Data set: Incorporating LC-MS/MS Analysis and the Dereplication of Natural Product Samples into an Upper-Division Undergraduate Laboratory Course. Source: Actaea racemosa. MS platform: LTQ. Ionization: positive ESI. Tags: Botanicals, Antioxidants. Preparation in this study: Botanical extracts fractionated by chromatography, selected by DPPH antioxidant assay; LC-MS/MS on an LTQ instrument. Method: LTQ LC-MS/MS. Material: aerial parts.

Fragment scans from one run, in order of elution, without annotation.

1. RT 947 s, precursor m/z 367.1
- Large (>30%): 349.2 339.1
- Medium (10-30%): 309.2 279.2 307.2
- Small (<10%): 256.4 292.9 335.0 224.1 163.1 234.9 286.8 148.9 186.8 194.9 333.9 301.3 267.1 249.1 305.3 177.0 295.2 224.9 211.1 331.0 237.2 357.8 321.2

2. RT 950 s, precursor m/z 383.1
- Large (>30%): 365.2 364.4
- Medium (10-30%): 323.2 325.1 338.2 219.0 355.2 201.1 339.1 203.0 267.0 337.3 351.2 221.0 346.2
- Small (<10%): 359.9 294.9 277.4 312.3 253.3 177.0 307.0 362.6 248.9 311.4 347.2 308.3 229.3

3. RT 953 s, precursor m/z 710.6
- Large (>30%): 692.2 548.0 674.2 530.2 604.4 675.2 533.2 710.5 666.9 558.2 693.5 368.2 365.0 469.4 600.3 279.2 367.4 228.1 694.3
- Medium (10-30%): 516.4 566.4 217.1 608.5 420.3 653.2 366.1 511.3 392.1

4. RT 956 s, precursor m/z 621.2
- Large (>30%): 424.1 591.2
- Medium (10-30%): 603.3 573.2 425.2 394.0 406.1 543.3
- Small (<10%): 380.2 423.2 375.3 602.4 577.5 545.6 575.2 373.4 581.4 555.1 379.3 438.6 409.2 437.2 395.2 559.1 470.3 549.0 381.5

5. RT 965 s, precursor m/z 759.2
- Large (>30%): 579.1
- Medium (10-30%): 307.0 487.2
- Small (<10%): 417.2 715.6 714.9 561.2 541.5

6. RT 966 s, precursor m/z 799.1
- Large (>30%): 637.2 545.1 527.1
- Medium (10-30%): 365.2 457.1 295.2
- Small (<10%): 366.1 781.1 547.3

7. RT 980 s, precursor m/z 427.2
- Large (>30%): 185.0 261.1 296.9
- Medium (10-30%): 339.1 277.2 246.9 355.2 409.2 304.9 391.2 315.2 239.0 195.1 385.3 263.2 224.8 269.2
- Small (<10%): 353.3 314.4 346.0 275.2 247.5 202.9 379.0 395.0 309.5 253.1 230.1

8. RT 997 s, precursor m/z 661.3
- Large (>30%): 601.5 451.4 433.4 511.4
- Medium (10-30%): 415.4 469.3 583.3 493.3 377.3
- Small (<10%): 643.1 395.3 602.3 625.2 397.4 359.3 335.4 407.4 237.1 475.4 275.1 353.0 485.1 547.4 281.2 351.3 529.5 373.3 357.1

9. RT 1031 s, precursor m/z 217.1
- Large (>30%): 199.0 217.2 161.1 189.0
- Medium (10-30%): 175.1 94.9 171.0 147.0 128.9
- Small (<10%): 175.9 133.1 135.5 154.9

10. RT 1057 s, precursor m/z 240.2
- Large (>30%): 109.0 240.3 183.0 94.9
- Medium (10-30%): 80.9 82.8
- Small (<10%): 165.1 212.0 122.9 84.9 222.1 96.9 124.9 231.3

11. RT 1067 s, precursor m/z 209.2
- Large (>30%): 153.0
- Medium (10-30%): 181.1 125.0 135.0
- Small (<10%): 167.0 209.1 107.0 193.1 190.9 93.0 121.0 96.9

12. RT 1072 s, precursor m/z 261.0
- Large (>30%): 243.1 261.0
- Medium (10-30%): 135.2 225.0 233.1 203.1 187.3 206.0 193.3 220.0
- Small (<10%): 243.9 177.0 217.0 94.8 218.7 185.3 178.2 169.0 247.3 132.8 147.1 229.1 215.1

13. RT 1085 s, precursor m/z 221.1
- Large (>30%): 177.0 221.1
- Medium (10-30%): 203.1
- Small (<10%): 149.9 193.1 165.0 135.9

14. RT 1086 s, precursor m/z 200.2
- Large (>30%): 200.1
- Medium (10-30%): 70.8 84.9 158.9
- Small (<10%): 154.2 68.9 183.1 73.9 97.0 182.0 98.8

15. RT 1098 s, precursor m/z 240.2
- Large (>30%): 108.9 183.1 240.3 94.9
- Medium (10-30%): 222.1 80.8 82.9 212.0
- Small (<10%): 165.0 123.0 85.0 96.8 199.0 158.0

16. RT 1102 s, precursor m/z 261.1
- Large (>30%): 261.1 243.1
- Medium (10-30%): 139.1 233.0 206.1 215.0
- Small (<10%): 225.1 163.2 177.1 219.1 244.1 147.0 217.1 164.8 170.9 164.2 149.0 189.1 219.9 94.8 158.1 184.9 186.9 191.1 199.1 192.8 234.8 200.8

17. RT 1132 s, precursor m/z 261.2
- Large (>30%): 261.1 243.0
- Medium (10-30%): 202.4
- Small (<10%): 206.2 246.5 233.3 203.1 219.8 149.0 205.1 201.2 173.0 225.3 139.0 137.1 187.0 169.1 92.0 134.9 190.9 247.2 105.0 141.8 229.1 146.3 144.9 147.1 161.0

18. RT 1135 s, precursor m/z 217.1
- Large (>30%): 217.0 189.2 175.1 161.0 199.1 147.0
- Medium (10-30%): 108.8 157.0 121.1 128.9 172.7 122.9 175.8 148.7
- Small (<10%): 90.9 187.5 94.9 142.8 154.9 132.9 118.9 81.1 171.0 181.0 73.0 163.1

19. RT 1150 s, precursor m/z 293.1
- Large (>30%): 235.0 275.2
- Medium (10-30%): 265.0 222.1 237.3 205.1 179.2 195.1
- Small (<10%): 257.1 233.0 90.9 247.4 274.1 251.2 209.2 251.9 160.8 259.3 246.8 167.3 197.0

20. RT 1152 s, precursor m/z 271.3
- Large (>30%): 209.1 153.0
- Medium (10-30%): 149.0 253.2 197.1
- Small (<10%): 190.9 106.9 165.2 122.9 134.9 109.0 110.9 129.0 227.3 114.8

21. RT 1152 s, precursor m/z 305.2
- Large (>30%): 249.1
- Medium (10-30%): 305.2 192.9 231.0 233.1
- Small (<10%): 176.9 287.2

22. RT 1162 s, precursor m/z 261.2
- Large (>30%): 261.1 243.1
- Medium (10-30%): 247.2 219.1
- Small (<10%): 201.1 227.2 233.1 189.1 246.0 206.1 179.0 191.1 205.4 173.1 224.9 135.0 198.8 202.1 133.1 215.3 149.0 171.2 197.0

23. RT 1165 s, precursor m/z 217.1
- Large (>30%): 217.0 160.9 147.1
- Medium (10-30%): 189.0 199.0 188.3 122.9 135.0 109.0 129.0
- Small (<10%): 175.0 107.0 157.1 173.3 175.7 179.1 133.0 94.8 196.2 146.4 80.9 105.0 131.0 155.0 142.9 118.8 202.0 90.8

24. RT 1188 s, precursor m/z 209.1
- Large (>30%): 153.0 181.0
- Medium (10-30%): 124.9 135.0 209.1 166.9
- Small (<10%): 193.1 107.0 190.9 110.9 167.8 121.0 93.0 108.9 162.9 138.8

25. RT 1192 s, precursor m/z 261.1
- Large (>30%): 261.2 243.2
- Medium (10-30%): 202.4 201.3 242.5 205.2 215.2 247.2
- Small (<10%): 225.1 145.8 187.2 240.3 177.1 233.1 139.0 172.8 200.1 232.4 150.8 220.0 160.1 178.5 145.1 203.2 231.1 206.2 147.1

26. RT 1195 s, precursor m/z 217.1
- Large (>30%): 217.1 161.0 199.0 146.9 175.1
- Medium (10-30%): 189.1 133.0 80.7 170.9 129.0 173.1
- Small (<10%): 121.0 119.1 157.1 196.0 122.9 109.0 143.0 117.0 94.9 131.9 90.8 201.8 159.0 111.0 135.2 175.9 125.0

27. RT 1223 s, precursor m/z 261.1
- Large (>30%): 261.1 243.1
- Medium (10-30%): 202.9
- Small (<10%): 233.4 200.8 197.1 247.1 246.0 104.9 215.1 217.0 179.2 149.1 227.3 186.8 160.1 219.9 92.9 149.9 173.3 205.2 121.1

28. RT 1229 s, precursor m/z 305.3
- Large (>30%): 305.2
- Medium (10-30%): 287.2 247.1
- Small (<10%): 249.1 213.2 269.1 231.1 259.2 197.3 135.1 140.8 237.1 245.2 173.2 191.0 233.0 189.0 204.9 235.2 122.9 150.9 282.7 175.0 193.0 262.2 153.0 179.2 206.9

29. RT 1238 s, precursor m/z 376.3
- Large (>30%): 302.1 293.2
- Medium (10-30%): 209.1 358.2 292.2
- Small (<10%): 275.2 240.4 242.3 219.0 209.9

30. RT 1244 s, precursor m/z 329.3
- Large (>30%): 329.3
- Medium (10-30%): 311.2 253.0 268.3
- Small (<10%): 223.3 174.9 271.1 265.3 251.0 301.3 208.8 293.2 312.1 211.0 176.9 239.5 182.9 263.5 196.9 203.1 175.9 123.1 138.1 227.0 314.1 269.1 259.8 233.0

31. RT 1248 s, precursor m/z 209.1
- Large (>30%): 193.0
- Medium (10-30%): 209.1 153.0 134.9 151.0 125.0
- Small (<10%): 149.0 194.1 106.9 136.9 191.1 111.0 167.0 175.1

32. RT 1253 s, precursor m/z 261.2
- Large (>30%): 261.2 243.2
- Medium (10-30%): 203.1 202.2
- Small (<10%): 149.0 206.0 217.1 191.0 205.1 247.0 94.8 232.8 215.1 113.2 183.0 175.1 146.1 231.3 225.1

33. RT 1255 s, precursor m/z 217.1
- Large (>30%): 217.1 199.1 161.2 175.1
- Medium (10-30%): 189.1 129.0 108.9 146.9 80.8 173.0 132.9 154.9 123.0
- Small (<10%): 116.9 171.1 153.0 125.1 142.9 94.7 135.1 157.0 200.2 105.1

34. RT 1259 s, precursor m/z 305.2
- Large (>30%): 305.2
- Medium (10-30%): 247.1 212.2 287.3
- Small (<10%): 261.3 123.0 259.2 245.1 213.3 242.0 234.9 296.9 263.7 277.1 132.2 236.9 231.1 249.0 161.0 200.2 136.1 267.2 191.1 271.2 138.8 278.1 269.3 179.0

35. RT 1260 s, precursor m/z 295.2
- Large (>30%): 221.0 239.1
- Medium (10-30%): 277.1
- Small (<10%): 249.2 203.0 195.1 160.9 225.0 237.2 267.1

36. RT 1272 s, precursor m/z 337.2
- Large (>30%): 126.9 319.2 129.0
- Medium (10-30%): 279.1 277.2 145.1
- Small (<10%): 293.3 249.2 245.0 337.3 271.1 193.4 281.4 301.2 154.1

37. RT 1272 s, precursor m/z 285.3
- Large (>30%): 267.2 241.6
- Medium (10-30%): 257.2 227.1 217.0 269.1 249.2 225.0 243.1 229.1 285.3 169.1 215.2 187.1 94.8
- Small (<10%): 239.2 223.1 213.0 240.3 170.9 251.4 197.3 247.2 198.8 193.3 195.1

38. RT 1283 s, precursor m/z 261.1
- Large (>30%): 261.1
- Medium (10-30%): 243.1 205.0
- Small (<10%): 233.3 215.0 79.1 206.0 149.0 191.0 219.1 203.0 144.8 201.0 151.1 247.0 187.1 174.8 137.1 200.0 121.0 220.2 111.1 163.0 139.0 216.3 126.8 231.3 123.1

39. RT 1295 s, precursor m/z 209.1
- Large (>30%): 153.0
- Medium (10-30%): 125.0 181.1 135.0 167.1 193.1 209.2
- Small (<10%): 191.0 106.9 92.9 149.0 111.0 82.9 151.0 109.0 177.0 136.9 167.9

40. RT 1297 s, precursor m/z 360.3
- Large (>30%): 240.2 118.9
- Medium (10-30%): 242.3 268.4
- Small (<10%): 116.9 136.0 164.0

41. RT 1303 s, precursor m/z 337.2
- Large (>30%): 319.2 277.2 275.1 126.9 291.1
- Medium (10-30%): 328.2 279.2 128.8 301.4 251.1 205.1 207.1 227.0 235.1
- Small (<10%): 337.1 263.4 197.1 221.0 271.4 295.9 135.7 294.1 232.1 293.1 278.5 136.9 218.9 292.1

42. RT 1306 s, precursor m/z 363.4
- Large (>30%): 363.2 305.2 345.1
- Medium (10-30%): 242.2 255.2 243.3 213.1
- Small (<10%): 303.2 263.2 241.3 120.0 227.0 327.2 215.2 245.9 317.3 194.9 321.2 287.3 118.9 203.2 291.2 237.2 116.1 346.2 276.9 197.2 320.1

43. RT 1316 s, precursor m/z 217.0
- Large (>30%): 217.1
- Medium (10-30%): 175.1 147.0 161.1 128.9 80.8 199.0 123.1 189.0
- Small (<10%): 131.0 132.9 90.9 121.0 184.9 156.9 148.7 202.2 109.0 188.2 155.1 116.8 158.9 104.8 135.3 84.9 70.9 111.0 142.5

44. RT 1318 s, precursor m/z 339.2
- Large (>30%): 321.1 283.1
- Medium (10-30%): 279.1 304.6 265.3 281.2 221.0 247.4 251.1 197.1 225.0 273.4 303.1
- Small (<10%): 192.4 293.1 206.9 309.4 97.2 185.1 222.7 289.4 209.2 127.0 297.6 305.2

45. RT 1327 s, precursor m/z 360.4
- Large (>30%): 240.2 118.9
- Medium (10-30%): 242.3
- Small (<10%): 268.3 117.0

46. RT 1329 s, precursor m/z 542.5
- Large (>30%): 507.3 304.0 426.2 341.4 371.8 453.9 207.1 234.1 199.2 525.3 406.7 424.9 277.3
- Medium (10-30%): 280.2 259.0 423.4 342.5 463.6 364.7 528.8 390.5 506.2 196.1 266.9 291.1 469.5 337.3 441.3

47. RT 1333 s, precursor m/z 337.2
- Large (>30%): 319.2 279.2 249.1 277.1 163.1 337.3
- Medium (10-30%): 126.9 205.1 291.0 128.9 295.0 301.2 263.4 219.1 296.0 275.1 179.1 223.0 209.1 181.1 268.9 216.8
- Small (<10%): 293.3 281.1 265.3 253.3 283.4 235.3

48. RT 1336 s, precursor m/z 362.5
- Large (>30%): 270.3 269.3
- Medium (10-30%): 268.3

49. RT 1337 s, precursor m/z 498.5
- Large (>30%): 176.9 480.4 428.3 455.5 406.3
- Medium (10-30%): 481.2 498.4 220.8 451.8 380.6 476.4 382.5 440.0 430.1 424.4 294.1 325.4 219.1 230.4 440.9 381.2 372.4 266.0 408.3 409.2 436.7
- Small (<10%): 489.4 352.9

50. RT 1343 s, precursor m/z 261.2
- Large (>30%): 261.1
- Medium (10-30%): 243.2
- Small (<10%): 206.1 247.2 203.0 191.1 134.8 189.4 219.2 122.8 187.2 164.5 233.0 244.2 205.1 201.1 217.2 183.1 215.1 149.0 140.2 119.0 185.1 137.1 121.0 146.0 219.8 240.6

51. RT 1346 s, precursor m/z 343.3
- Large (>30%): 343.3 217.0
- Medium (10-30%): 240.2 325.2 297.2 227.0 285.2 243.2 206.7 205.1
- Small (<10%): 271.4 239.3 305.6 277.5 160.9 300.4 299.1 228.9 158.9 265.2 282.5 307.3 259.1 274.9 315.0 188.8 231.0 127.2
